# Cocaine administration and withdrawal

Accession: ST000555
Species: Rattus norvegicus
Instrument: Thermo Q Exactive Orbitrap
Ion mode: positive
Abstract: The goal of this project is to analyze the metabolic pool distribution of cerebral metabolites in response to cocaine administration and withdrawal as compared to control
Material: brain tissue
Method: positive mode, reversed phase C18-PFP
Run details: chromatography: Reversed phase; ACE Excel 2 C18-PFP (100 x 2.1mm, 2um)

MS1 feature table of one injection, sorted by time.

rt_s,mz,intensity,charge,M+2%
30,146.2,9.4e5,-,-
31,154.8,1.4e5,-,-
32,164.9,4.6e5,-,-
32,232.8,1.7e5,-,-
32,246.8,1.3e5,-,-
33,139.0,4.8e5,1,-
33,220.8,4.2e5,1,15
33,219.9,4.1e5,-,-
33,178.8,3.0e5,-,-
33,166.1,2.7e5,-,-
33,149.0,1.5e5,-,-
33,121.1,1.3e5,-,-
33,123.0,8.3e6,1,14
33,150.9,4.2e6,1,16
33,218.8,1.4e6,-,-
33,105.1,1.2e6,1,-
33,133.0,4.2e5,1,21
33,138.2,3.0e5,-,-
33,119.1,2.0e5,-,-
33,164.2,1.2e5,-,-
33,136.9,7.1e5,-,-
33,166.8,6.0e5,-,-
33,103.3,5.3e5,-,-
33,89.2,2.0e5,-,-
33,234.7,1.7e5,1,25
34,147.2,2.9e6,1,-
36,185.1,1.7e5,-,-
36,342.8,1.6e5,-,-
36,326.8,1.4e5,-,-
36,290.9,1.3e5,-,-
37,168.9,6.3e5,-,-
37,191.0,4.8e5,1,16
37,107.1,4.4e5,-,-
37,207.0,2.9e5,-,-
37,274.9,2.0e5,-,-
37,426.8,1.4e5,-,-
37,243.0,1.4e5,-,-
37,358.8,1.4e5,-,-
37,646.8,1.3e5,1,-
37,494.7,1.3e5,1,-
37,194.1,2.9e5,-,-
38,213.1,3.9e5,-,-
38,197.1,2.0e5,-,-
38,178.2,1.5e5,-,-
38,280.8,1.4e5,-,-
38,296.9,1.4e5,-,-
38,175.2,7.5e6,1,-
38,156.2,1.6e6,1,-
38,128.1,2.2e5,-,-
38,164.2,1.7e5,-,-
38,104.2,1.9e7,1,5
38,222.1,2.1e5,-,-
38,142.1,1.8e5,-,-
38,266.3,1.6e5,-,-
38,224.2,1.2e5,-,-
39,133.2,3.7e5,-,-
39,134.2,3.1e5,-,-
39,367.2,1.9e5,-,-
39,398.9,1.3e5,1,-
39,90.1,1.9e7,1,-
39,184.1,4.6e6,1,-
39,147.2,1.4e6,-,-
39,216.1,4.5e5,1,-
39,215.0,2.2e5,-,-
39,179.0,1.7e5,-,-
39,277.1,3.9e5,1,-
39,270.0,2.2e5,-,-
40,162.2,4.7e6,1,-
40,258.2,4.5e6,1,2
40,120.1,3.0e6,-,-
40,334.8,5.8e5,1,-
40,132.2,3.0e5,-,-
40,306.9,2.3e5,1,-
40,299.8,1.6e5,1,-
40,148.1,1.5e7,1,2
40,198.2,9.4e5,1,-
40,327.7,3.7e5,1,7
40,207.9,3.1e5,-,-
40,294.8,1.9e5,1,-
40,252.1,2.0e5,-,-
41,121.2,6.6e5,1,-
41,334.0,2.1e5,-,-
41,166.1,1.5e6,1,7
41,169.2,4.8e5,-,-
41,170.1,4.5e5,1,-
41,118.2,4.4e5,-,-
41,248.1,1.5e5,1,-
41,350.0,1.3e5,1,29
41,241.0,1.2e5,1,12
42,286.0,9.2e5,1,-
42,278.9,8.2e5,1,4
42,205.2,2.4e5,1,-
42,285.2,2.1e5,-,-
42,188.0,1.6e5,-,-
42,465.7,1.6e5,1,-
42,180.9,1.5e5,-,-
42,538.5,1.4e5,1,-
42,146.2,4.0e5,-,-
42,99.1,3.6e5,-,-
42,153.1,2.7e5,-,-
42,282.1,1.9e5,-,-
42,880.4,1.4e5,1,-
42,529.7,1.4e5,-,-
43,440.8,9.5e5,1,5
43,191.0,9.4e5,1,3
43,782.7,8.1e5,1,8
43,173.1,3.5e5,-,-
43,360.0,3.1e5,1,-
43,310.1,2.7e5,1,4
43,325.0,2.6e5,1,-
43,127.2,2.2e5,1,-
43,93.1,1.1e7,1,1
43,111.0,1.3e6,1,-
43,104.2,1.1e6,1,-
43,684.8,9.5e5,1,9
43,185.0,9.4e5,-,-
43,514.8,2.7e5,1,8
43,342.8,1.7e5,-,-
44,110.3,8.9e5,-,-
44,203.2,5.3e5,1,-
44,701.8,1.6e5,1,10
44,207.7,4.4e5,1,-
44,162.2,3.5e5,-,-
44,222.1,1.7e5,-,-
45,116.1,2.7e7,1,-
45,230.9,6.0e5,1,-
45,457.9,2.9e5,1,-
45,175.9,1.3e5,-,-
46,602.9,2.3e5,1,-
46,124.9,5.5e5,-,-
47,352.9,2.4e5,1,3
47,606.8,1.4e5,1,8
47,272.0,6.4e5,1,4
47,508.8,4.9e5,1,5
47,198.1,2.0e5,1,-
47,525.7,1.8e5,1,-
48,758.8,3.8e5,1,10
48,758.1,1.3e5,-,-
48,175.1,1.3e6,-,-
48,504.7,5.4e5,1,5
48,486.7,4.0e5,1,6
49,522.0,6.2e5,1,6
49,503.8,1.4e5,-,-
50,176.2,2.7e5,-,-
50,255.1,2.5e6,1,2
52,150.1,1.1e6,1,11
52,102.2,2.4e5,-,-
53,666.2,1.8e5,-,-
54,666.8,7.0e5,1,9
54,683.9,4.2e5,1,7
54,278.1,7.4e5,1,5
54,160.2,2.9e5,1,-
55,136.1,2.6e5,1,-
55,416.8,1.4e5,1,5
55,433.9,1.3e5,1,-
56,174.1,5.3e5,1,7
56,130.7,1.8e5,-,-
56,534.0,1.3e5,1,-
57,784.1,1.0e6,1,8
57,118.1,3.2e7,1,1
57,234.9,1.4e6,1,1
57,209.8,3.2e5,1,-
57,234.2,2.3e5,-,-
58,146.2,7.4e5,1,-
58,244.1,3.6e5,1,-
59,311.8,1.7e5,1,5
61,130.1,7.3e5,1,-
61,217.1,1.9e5,1,-
61,113.1,3.5e5,-,-
61,104.2,2.1e5,-,-
61,189.1,2.6e5,1,-
62,324.1,1.4e5,1,6
63,828.8,9.8e5,1,11
63,846.0,5.3e5,1,11
63,828.1,1.9e5,-,-
63,845.4,1.3e5,-,-
64,170.1,7.6e6,1,1
64,998.0,2.6e5,1,-
65,130.2,2.4e5,-,-
65,185.1,1.9e5,-,-
65,186.1,1.4e5,-,-
65,672.1,1.3e5,-,-
65,169.1,1.3e6,-,-
65,336.9,4.9e5,1,-
65,672.5,3.5e5,-,-
65,504.0,1.7e5,-,-
66,124.1,8.6e5,-,-
66,153.1,2.1e7,1,5
66,488.4,1.9e5,1,8
66,304.7,1.9e5,1,-
67,150.1,6.3e6,1,-
67,198.1,1.5e5,-,-
68,990.9,5.9e5,1,16
68,286.1,1.3e5,1,7
68,280.1,4.2e6,1,6
68,149.0,1.1e6,-,-
68,166.1,6.0e5,1,-
68,123.1,3.3e5,-,-
68,247.2,1.5e5,1,8
68,137.1,1.3e6,1,-
